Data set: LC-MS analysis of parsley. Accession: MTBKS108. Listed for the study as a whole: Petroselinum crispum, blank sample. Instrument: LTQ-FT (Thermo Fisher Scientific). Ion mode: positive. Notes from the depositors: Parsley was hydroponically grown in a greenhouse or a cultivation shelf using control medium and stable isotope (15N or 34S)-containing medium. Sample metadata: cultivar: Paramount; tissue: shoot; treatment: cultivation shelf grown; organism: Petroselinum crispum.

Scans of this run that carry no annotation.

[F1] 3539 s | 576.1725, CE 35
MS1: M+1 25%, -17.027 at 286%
228.2725 4
230.9822 6
359.3010 8
395.1043 100
437.1225 6
444.2533 7
472.2867 4
516.2364 13
521.3785 5
529.7042 7
539.6497 22
540.4557 11
544.2693 12
547.1685 5
548.4704 7
557.3213 27
558.3497 58
559.1042 21

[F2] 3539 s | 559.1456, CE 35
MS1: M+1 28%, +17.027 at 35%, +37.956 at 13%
271.8693 16
273.1439 28
292.9236 15
312.8124 16
377.2441 14
394.9305 29
431.2880 33
444.4395 13
495.0975 15
499.1924 39
505.3906 13
514.8690 44
525.0054 17
537.8132 23
540.4537 26
541.2680 100
542.4714 79
544.3693 16

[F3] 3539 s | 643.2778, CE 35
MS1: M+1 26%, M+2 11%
478.3165 5
490.2889 3
520.3246 4
522.2938 100
611.3327 12
625.4183 3

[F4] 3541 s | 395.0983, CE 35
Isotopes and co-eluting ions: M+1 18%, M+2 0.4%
119.0048 3
126.9782 7
146.9757 100
164.9993 5
213.0602 4
231.0838 28
255.0517 3
273.1428 5
291.2138 7
377.3228 11

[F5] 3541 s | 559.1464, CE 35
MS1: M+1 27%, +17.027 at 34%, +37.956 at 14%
271.1569 19
296.3539 12
323.3088 9
351.1259 17
369.0990 9
395.0369 27
411.7580 12
422.4850 11
430.1008 18
475.4398 11
523.2025 8
525.7003 9
531.4956 9
537.7635 10
538.6065 10
541.1479 100
542.2634 66
550.4777 19

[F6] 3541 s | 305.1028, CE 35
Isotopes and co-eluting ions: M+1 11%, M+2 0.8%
202.9997 100

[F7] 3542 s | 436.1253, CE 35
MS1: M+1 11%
125.9712 12
146.9863 11
150.0388 2
168.0308 8
168.9976 4
186.0587 11
228.0721 13
254.1414 4
272.0772 100
290.0867 19
291.1469 3
350.2280 4
359.1497 4
417.1774 2
418.1568 6

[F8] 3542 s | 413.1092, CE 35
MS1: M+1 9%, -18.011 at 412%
176.8900 6
229.0602 5
255.1725 4
268.0888 4
296.2941 12
314.0576 7
325.0833 12
340.0326 14
345.0193 4
349.0257 5
354.2150 5
363.3379 4
366.7614 19
377.7412 8
384.3840 7
394.2621 39
395.4177 100
396.6994 8

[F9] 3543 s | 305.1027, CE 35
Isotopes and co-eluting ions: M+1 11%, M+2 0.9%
203.0052 100

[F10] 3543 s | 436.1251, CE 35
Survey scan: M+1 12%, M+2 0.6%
126.0162 11
147.0177 11
150.0821 3
168.0134 7
168.9494 4
186.0786 10
228.0982 12
254.1387 3
272.1677 100
290.1674 16
350.2957 5
359.1704 4
417.2737 3
418.2912 3

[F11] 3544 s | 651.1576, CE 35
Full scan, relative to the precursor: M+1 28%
271.0853 100
272.1633 24
403.1735 2
433.1936 5
475.1496 3
519.1635 60
520.2249 27
565.1404 6
566.1163 3

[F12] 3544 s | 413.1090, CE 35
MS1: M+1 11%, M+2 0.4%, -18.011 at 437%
145.1672 6
146.9649 5
213.1826 5
241.0022 5
242.1814 6
305.0988 5
309.2632 5
353.1210 5
359.7764 7
366.3197 10
367.0811 6
371.7059 15
376.3143 6
383.1427 6
394.2802 37
395.3289 100
397.1727 5
404.3257 5

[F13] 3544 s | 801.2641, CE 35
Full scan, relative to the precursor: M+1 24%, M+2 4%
271.2034 12
272.0717 11
286.0946 7
301.1024 78
403.3969 7
421.4567 13
519.2596 16
568.7067 9
623.1284 8
624.4614 10
651.2151 49
669.2202 15
738.6241 7
756.4987 7
764.6346 13
782.3304 29
783.2838 100
784.1072 7

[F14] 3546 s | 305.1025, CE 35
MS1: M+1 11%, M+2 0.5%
202.9828 100

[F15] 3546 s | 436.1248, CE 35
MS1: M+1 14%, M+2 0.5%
125.8977 12
146.9919 11
168.0127 8
169.0305 4
186.0861 10
228.1361 13
254.1168 4
272.0552 100
290.1700 16
291.1379 2
350.1552 5
359.1964 5
417.3155 2
418.2837 6

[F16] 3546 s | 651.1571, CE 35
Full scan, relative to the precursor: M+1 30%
271.0994 100
272.1856 26
403.2907 2
433.0796 4
475.1682 4
519.1698 60
520.2145 29
565.1328 6
566.2086 3

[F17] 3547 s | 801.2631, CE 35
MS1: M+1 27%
271.1599 15
301.1266 90
367.8507 5
403.3929 21
520.4494 6
549.2914 17
555.2830 5
636.8462 8
639.6921 12
651.1989 46
669.1523 7
681.4141 7
710.5094 5
739.0499 7
756.1545 10
765.4184 11
782.2543 30
783.2758 100

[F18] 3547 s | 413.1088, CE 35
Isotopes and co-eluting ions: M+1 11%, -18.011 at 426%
249.2673 4
253.1409 9
255.2621 6
260.2220 4
298.1730 6
301.2917 5
309.1871 4
318.2113 6
329.1949 7
355.3460 4
366.9841 19
371.3315 8
376.2331 6
377.1440 12
393.3097 4
394.3655 58
395.3186 100
403.9577 11

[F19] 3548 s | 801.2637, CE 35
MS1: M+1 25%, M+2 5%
270.9056 7
273.1014 9
301.1747 63
363.1447 8
403.1772 11
421.3019 18
433.3223 8
519.2719 17
549.3564 7
615.4738 7
651.2827 63
670.3463 7
726.3209 10
740.5501 8
757.4888 18
764.4569 8
782.4487 82
783.4246 100

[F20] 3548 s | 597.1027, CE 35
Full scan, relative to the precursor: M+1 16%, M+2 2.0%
269.1680 3
301.0402 5
341.1562 3
347.2072 7
389.0742 25
433.1642 65
434.3501 7
451.3188 6
490.7971 3
511.1960 9
523.1895 4
525.3307 3
535.5479 3
553.2019 100
564.8056 3
578.2881 18
579.2726 18
587.4327 3

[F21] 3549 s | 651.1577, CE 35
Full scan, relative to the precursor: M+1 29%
271.0704 100
272.0917 26
403.1718 2
433.1348 4
434.1970 2
475.3166 3
519.1454 64
520.2033 29
565.0721 5
566.1332 3
633.4104 2

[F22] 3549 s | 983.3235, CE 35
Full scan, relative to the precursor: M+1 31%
313.3013 13
349.4303 18
355.1299 9
391.2529 8
403.2256 45
519.0852 68
561.5182 9
564.3439 11
571.0475 8
717.4103 11
735.3782 100
777.8234 10
819.4041 32
821.2129 11
903.1212 9
939.7841 11
946.4259 41
947.6445 19

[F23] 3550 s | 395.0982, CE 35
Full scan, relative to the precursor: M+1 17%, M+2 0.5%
118.9203 5
126.9698 7
146.9234 100
148.0071 49
164.9932 5
166.1418 3
213.1221 3
231.0336 18
232.0534 16
255.9876 4
273.1674 3
274.0978 3
291.2383 3
292.1299 5
337.3836 2
377.3080 15
378.3071 17

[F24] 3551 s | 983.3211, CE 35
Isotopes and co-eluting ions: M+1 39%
379.3460 6
385.0961 5
442.8907 9
447.2946 7
514.6724 8
519.3126 100
571.6089 16
735.0948 28
750.7231 8
759.3673 20
792.3879 9
819.2710 14
835.6036 14
939.5897 8
946.4846 7
950.7792 12
964.7310 22
965.5967 58

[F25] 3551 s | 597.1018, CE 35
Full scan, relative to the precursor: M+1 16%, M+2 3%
268.9932 4
346.8499 4
389.1020 10
433.0477 82
450.3336 8
451.0747 5
506.1337 6
511.3717 5
535.3477 6
537.5806 5
541.3992 4
553.1967 100
556.4299 5
561.1142 5
578.4246 16
579.4249 25
580.8555 6
587.4000 4

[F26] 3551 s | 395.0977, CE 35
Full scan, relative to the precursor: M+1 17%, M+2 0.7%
118.8510 5
127.0251 8
127.9764 4
146.9317 100
147.9840 42
164.9041 4
166.0459 2
212.9240 5
231.0741 18
232.1074 14
274.0202 3
291.0615 7
292.1398 4
359.6976 3
377.2144 16
378.2880 13

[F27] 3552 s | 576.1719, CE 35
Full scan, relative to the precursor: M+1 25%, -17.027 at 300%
307.2607 31
395.0551 96
396.2068 34
400.4247 12
442.3661 27
455.2714 13
468.1508 19
485.4263 11
533.4702 15
540.2635 15
541.2306 35
544.1440 18
545.0928 11
557.2343 37
558.2387 100
558.9026 48
559.6622 49
561.3653 11

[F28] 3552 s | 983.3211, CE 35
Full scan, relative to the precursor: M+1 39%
385.2552 9
403.0987 9
434.3587 5
519.1553 100
520.1366 21
632.8779 5
652.3761 6
655.3208 6
718.5574 5
735.3368 12
736.4528 19
819.6102 5
836.3521 5
878.7585 7
927.3768 9
947.9844 11
965.2964 14
966.7480 5

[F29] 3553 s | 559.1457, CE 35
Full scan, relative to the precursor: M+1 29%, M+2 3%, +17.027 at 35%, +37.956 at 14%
213.0396 9
231.1144 15
311.1372 14
337.6596 10
367.3578 12
377.1166 9
383.2450 17
395.0125 100
412.2469 14
451.4240 8
458.1567 8
492.3573 13
515.2037 10
522.9191 20
529.9391 12
540.5462 55
541.2564 99
549.1652 13

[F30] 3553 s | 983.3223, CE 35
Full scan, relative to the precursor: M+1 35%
349.1326 8
367.3062 22
385.0386 8
519.2105 100
595.4924 7
608.4742 10
672.3920 13
734.9596 28
735.5733 18
787.0620 7
792.7139 8
819.3851 13
835.6564 8
895.6643 10
897.3394 13
946.6543 7
947.3209 18
965.1760 78
